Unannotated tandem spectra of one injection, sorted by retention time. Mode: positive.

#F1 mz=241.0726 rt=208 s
156.891:39 168.081:25 182.082:40 197.061:26 198.127:24 209.072:72 209.094:31 210.075:100 210.111:28 211.085:30 223.077:45 223.108:38 225.104:70 226.105:28

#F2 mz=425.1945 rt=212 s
83.046:15 126.128:100 131.086:15 158.927:17 163.036:10 174.013:13 213.957:22 246.120:6 259.024:12 295.184:19 337.173:11 382.171:11 385.145:12

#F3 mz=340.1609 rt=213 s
51.045:19 114.084:20 145.062:18 170.102:24 171.070:37 172.078:21 202.080:27 203.101:21 296.122:23 308.091:18 324.124:100 325.112:42 325.135:36 326.126:21

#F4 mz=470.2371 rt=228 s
75.894:23 140.078:24 154.035:26 154.096:53 161.052:31 175.924:27 180.113:69 194.022:27 246.125:100 274.155:80 274.187:26 275.156:55 340.988:25 470.238:67

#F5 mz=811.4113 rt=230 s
206.063:16 264.923:23 298.246:18 353.172:17 373.082:19 395.174:23 417.195:100 418.185:19 418.208:18 424.998:23 455.980:23 552.878:20 605.148:22 636.829:19

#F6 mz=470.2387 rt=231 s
126.068:12 140.091:15 153.095:15 154.045:12 154.093:22 181.121:18 219.097:11 246.121:53 274.157:100 274.312:14 275.165:49 276.170:11 295.191:14 470.234:19

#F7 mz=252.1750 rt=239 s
90.017:41 97.967:55 107.084:40 120.953:47 162.977:20 171.043:41 203.080:29 208.109:31 209.109:27 222.123:90 222.131:100 223.134:49

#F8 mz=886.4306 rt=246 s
132.991:29 218.923:25 268.955:24 269.886:25 291.183:26 417.192:100 418.192:66 435.268:26 490.067:32 492.209:56 493.223:27 494.198:38 532.152:24 560.768:25

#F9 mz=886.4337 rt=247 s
309.168:13 371.860:12 394.106:10 406.851:10 417.141:10 417.188:100 418.195:21 421.420:11 492.219:54 492.313:14 493.215:11 494.204:13 602.752:12 678.763:14

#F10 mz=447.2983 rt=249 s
216.931:62 224.080:88 254.889:77 257.975:96 293.174:42 299.202:77 314.881:75 324.037:94 326.194:100 339.839:58 363.237:42 364.855:85 365.905:83 371.361:56

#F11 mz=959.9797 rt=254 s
188.982:23 266.934:26 418.731:24 460.782:18 492.216:100 493.207:21 541.786:19 597.719:19 616.718:18 696.286:20 704.065:20 716.860:20 727.397:17 886.558:17

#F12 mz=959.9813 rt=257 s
107.963:21 226.953:17 283.003:15 362.937:27 393.226:15 492.213:100 493.218:28 494.193:18 495.225:18 540.796:15 661.734:19 664.768:17 816.468:18 951.974:16

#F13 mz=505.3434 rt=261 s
132.984:50 158.930:72 179.013:76 260.018:60 269.896:74 364.954:53 372.794:60 373.009:51 410.844:100 417.446:57 430.250:78 444.840:60 462.437:53 462.818:53

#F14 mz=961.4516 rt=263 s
201.882:2 390.991:2 450.024:2 492.213:100 492.330:2 493.213:39 494.121:2 494.209:27 495.216:12

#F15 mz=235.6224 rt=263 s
117.059:27 118.064:27 119.072:43 119.143:20 139.075:18 140.032:20 140.085:23 146.001:23 150.103:27 152.022:25 154.043:100 156.040:52 197.083:23 199.081:38

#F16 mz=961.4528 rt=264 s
192.904:5 250.167:4 309.220:5 320.218:5 326.870:6 329.329:4 353.969:5 431.088:4 492.214:100 492.373:4 493.213:25 494.050:7 494.210:24 495.213:14

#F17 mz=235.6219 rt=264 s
99.071:62 102.081:76 105.059:61 112.080:61 115.937:54 116.847:48 117.056:49 118.063:87 140.025:53 140.085:76 150.098:51 152.028:100 168.031:55 180.117:52

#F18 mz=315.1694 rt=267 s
116.010:46 133.087:47 138.960:37 154.016:43 176.950:40 184.120:100 196.899:51 235.124:42 244.088:42 253.918:46 260.073:36 260.914:53 267.140:43 313.234:38

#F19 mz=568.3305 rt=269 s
135.047:54 184.211:20 192.139:16 221.114:18 330.118:100 331.120:26 345.091:23 363.844:20 365.151:18 406.217:18 449.277:18 467.239:26 468.258:22 518.282:18

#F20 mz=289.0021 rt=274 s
77.025:10 97.012:14 109.009:28 110.018:15 123.050:12 125.006:26 137.006:12 142.946:13 152.999:100 154.008:11 154.999:16 159.105:10 189.048:11 261.149:12

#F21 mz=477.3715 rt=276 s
107.012:10 133.888:11 168.024:14 177.955:12 205.116:11 208.953:11 241.149:10 249.749:10 250.176:100 251.180:48 274.021:14 309.931:12 340.243:10 394.980:10

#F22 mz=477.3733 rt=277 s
240.023:10 249.111:9 250.177:100 250.817:9 251.181:37 252.927:10 253.906:10 267.277:8 308.941:10 342.821:8 368.693:8 382.354:10 417.044:10 457.073:8

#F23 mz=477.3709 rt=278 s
89.107:9 114.059:9 142.968:10 197.020:8 209.097:10 212.794:7 250.178:100 251.180:34 252.194:8 259.162:9 266.938:8 322.928:8 343.828:7 396.049:7

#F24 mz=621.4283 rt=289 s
110.070:85 163.076:73 315.005:64 319.020:95 332.835:63 337.096:73 389.988:75 399.188:100 463.872:75 476.987:68 499.844:90 531.189:71 581.621:64 618.475:66

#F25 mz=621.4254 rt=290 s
225.008:15 245.106:11 288.902:12 290.952:15 321.202:15 333.172:13 428.246:14 439.856:12 466.710:13 471.110:12 498.008:16 516.168:14 519.310:13 621.418:100

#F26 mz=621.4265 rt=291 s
233.031:84 246.904:96 254.130:89 277.903:96 320.126:98 335.301:88 337.388:80 360.012:88 429.286:86 534.441:100 543.623:91 587.829:79 596.965:79 612.411:84

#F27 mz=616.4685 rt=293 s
107.969:45 117.090:100 175.120:50 181.015:51 215.129:40 220.932:56 295.020:39 297.215:37 327.028:57 336.917:38 359.434:48 388.892:45 450.894:50 535.385:43

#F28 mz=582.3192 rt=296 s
124.117:16 144.074:19 160.111:20 173.084:21 175.863:18 188.105:100 189.106:17 250.177:19 268.867:20 312.825:20 369.156:20 390.086:16 399.013:20 452.163:18

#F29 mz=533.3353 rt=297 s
97.853:86 101.060:58 159.100:91 243.159:67 246.888:70 305.894:67 333.826:74 351.170:91 401.226:79 425.835:88 429.251:56 429.284:77 488.332:65 492.251:100

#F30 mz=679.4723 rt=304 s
135.005:100 230.934:69 262.760:83 288.142:66 337.191:85 341.871:64 376.897:66 405.151:80 469.785:71 479.698:66 493.126:66 572.656:75 659.759:73 677.882:64

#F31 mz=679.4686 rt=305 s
276.180:5 288.991:4 290.902:5 313.199:4 403.267:4 433.771:4 476.687:4 484.348:4 487.314:6 565.151:4 568.639:4 599.112:5 624.200:4 679.459:100

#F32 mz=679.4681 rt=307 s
172.075:3 220.930:3 302.876:3 326.877:3 350.123:3 395.843:4 454.825:3 557.103:3 575.603:4 631.636:4 673.877:4 677.176:3 677.462:3 679.459:100

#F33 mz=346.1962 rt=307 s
180.082:13 197.067:14 201.910:13 209.105:17 210.078:43 211.079:14 221.884:15 223.057:17 223.083:12 223.821:13 225.103:100 227.109:13 312.149:18 328.176:24

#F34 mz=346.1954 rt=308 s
106.075:8 126.067:6 155.032:6 181.074:8 209.072:20 209.105:12 210.080:69 211.084:7 225.101:100 226.106:7 279.911:7 299.142:11 312.147:13 328.174:12

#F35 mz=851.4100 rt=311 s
324.901:2 437.192:100 438.026:2 438.197:30 439.199:11

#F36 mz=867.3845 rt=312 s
232.925:4 309.091:4 369.802:4 414.989:5 432.007:4 453.167:100 453.277:7 454.171:30 455.170:31 455.223:5 456.171:6 457.192:4 598.903:4 649.001:4

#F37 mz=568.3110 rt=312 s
98.971:22 115.077:22 265.899:20 300.933:25 302.877:20 319.151:19 323.157:20 345.890:19 428.802:22 437.198:100 438.151:19 451.482:22 551.522:21 565.359:20

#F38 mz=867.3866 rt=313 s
148.072:4 218.914:3 261.085:4 340.992:3 353.266:3 387.759:3 406.799:3 437.196:6 453.027:3 453.165:100 454.170:31 455.170:15 599.395:3 667.069:3

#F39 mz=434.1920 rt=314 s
116.048:81 119.087:59 131.015:69 142.084:60 166.041:67 184.089:75 195.219:100 210.851:64 234.026:73 240.958:67 256.041:84 276.948:62 308.909:66 392.867:62

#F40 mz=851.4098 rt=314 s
162.949:8 220.930:9 288.919:8 316.964:10 362.831:9 376.271:9 419.257:10 425.872:10 437.193:100 437.238:9 438.190:51 439.201:18 451.955:10 602.263:9

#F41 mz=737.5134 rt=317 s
205.087:83 282.076:89 321.177:100 357.159:77 410.319:89 413.802:83 415.139:98 422.204:87 437.180:83 437.213:79 476.782:85 563.746:83 585.775:79 734.824:100

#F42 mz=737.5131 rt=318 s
133.087:8 155.104:15 264.955:10 270.979:8 352.835:10 380.771:8 399.972:12 455.164:9 477.960:10 498.817:11 580.479:13 710.433:9 734.463:10 737.505:100

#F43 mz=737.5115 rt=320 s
158.965:4 306.048:5 331.203:5 341.242:5 356.863:5 389.046:5 411.280:5 415.180:5 436.935:4 567.842:4 581.804:5 601.629:5 606.428:6 737.501:100

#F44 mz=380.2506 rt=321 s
101.949:73 116.053:95 123.113:58 169.011:53 184.111:68 190.081:59 232.082:48 249.976:55 261.243:85 262.115:58 276.141:64 298.074:100 314.864:50 331.098:48

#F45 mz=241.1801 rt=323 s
74.923:32 101.945:85 114.951:40 117.056:25 123.011:51 130.067:57 141.021:42 157.004:50 171.079:54 171.103:99 177.053:46 199.121:100 211.114:25 225.107:39

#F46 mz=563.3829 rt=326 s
130.915:73 156.003:96 179.074:100 260.969:73 287.055:84 307.218:73 324.808:89 372.175:87 401.235:89 406.105:71 436.740:73 437.160:89 464.910:73 561.358:85

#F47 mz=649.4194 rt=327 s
142.948:56 181.080:62 223.937:49 264.994:67 281.872:54 374.209:55 404.074:60 430.840:49 437.191:49 450.404:54 523.114:62 566.140:67 603.407:100 604.393:49

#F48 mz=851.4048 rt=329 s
220.936:13 393.419:13 410.803:13 419.196:21 437.194:100 438.198:54 500.966:15 502.812:17 543.251:15 543.994:13 609.995:14 624.881:15 769.113:13 807.983:21

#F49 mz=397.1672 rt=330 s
63.086:8 181.088:9 204.084:10 205.087:27 206.095:44 207.102:9 209.081:23 234.094:19 237.077:49 309.137:15 310.140:8 337.132:100 338.137:39 339.152:8

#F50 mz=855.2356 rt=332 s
149.053:24 397.261:19 399.047:22 416.210:22 417.070:51 419.056:33 427.050:19 459.073:41 460.087:32 461.072:50 462.083:21 477.085:100 478.085:60 479.081:56

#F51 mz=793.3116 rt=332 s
309.138:2 337.133:20 338.136:6 397.154:100 398.157:28 399.158:6

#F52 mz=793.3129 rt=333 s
337.133:20 338.135:4 397.155:100 398.157:24 399.159:4

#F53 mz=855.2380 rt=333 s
121.067:25 229.994:26 243.936:27 319.016:25 320.913:25 411.307:28 424.416:36 459.070:32 460.098:46 461.078:51 477.085:100 478.090:39 479.080:30 615.173:28

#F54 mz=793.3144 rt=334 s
337.133:22 338.135:8 397.154:100 398.157:29 399.158:5

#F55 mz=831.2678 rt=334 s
259.088:47 295.126:41 305.911:38 347.161:45 349.170:53 435.181:51 436.164:48 437.192:100 438.204:39 469.228:44 640.934:40 691.050:46 746.350:48 766.626:40

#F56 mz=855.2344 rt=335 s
312.034:26 386.060:17 399.051:27 417.067:24 417.108:19 419.065:31 427.064:20 459.071:58 460.076:34 461.072:27 477.086:100 478.095:32 479.084:74 480.090:22

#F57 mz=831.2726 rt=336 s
133.977:22 249.724:22 397.796:19 404.974:24 407.024:16 437.193:100 438.210:17 439.176:16 506.070:18 530.065:19 554.896:18 611.790:16 639.493:17 645.724:18

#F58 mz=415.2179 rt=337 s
80.066:8 105.072:8 107.087:8 113.057:10 123.081:11 132.026:10 133.066:100 134.069:24 234.916:9 237.084:9 241.177:8 268.211:9 304.889:8 413.162:9

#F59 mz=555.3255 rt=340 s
97.079:19 168.959:21 177.026:21 178.098:15 209.039:19 218.920:18 233.090:83 234.084:22 235.105:17 284.048:17 289.154:100 290.157:34 357.132:17 403.445:19

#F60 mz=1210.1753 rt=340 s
45.060:21 177.030:17 233.104:17 289.148:100 307.169:14 357.196:18 635.643:17 642.758:15 670.470:21 787.831:17 802.621:18 999.857:22 1015.900:15 1144.439:18

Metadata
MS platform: maXis
Preparation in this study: Stock compounds (10 mM DMSO) pooled per row into methanol, diluted to 10 µM; Kinetex C18 column, 7 min water-acetonitrile gradient with 0.1% formic acid; Bruker maXis qTOF, positive ESI, data-dependent MS/MS.
Run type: standard
Dose: 10 µM
Extract: methanol
Title: NIH Pharmacologically Active Library
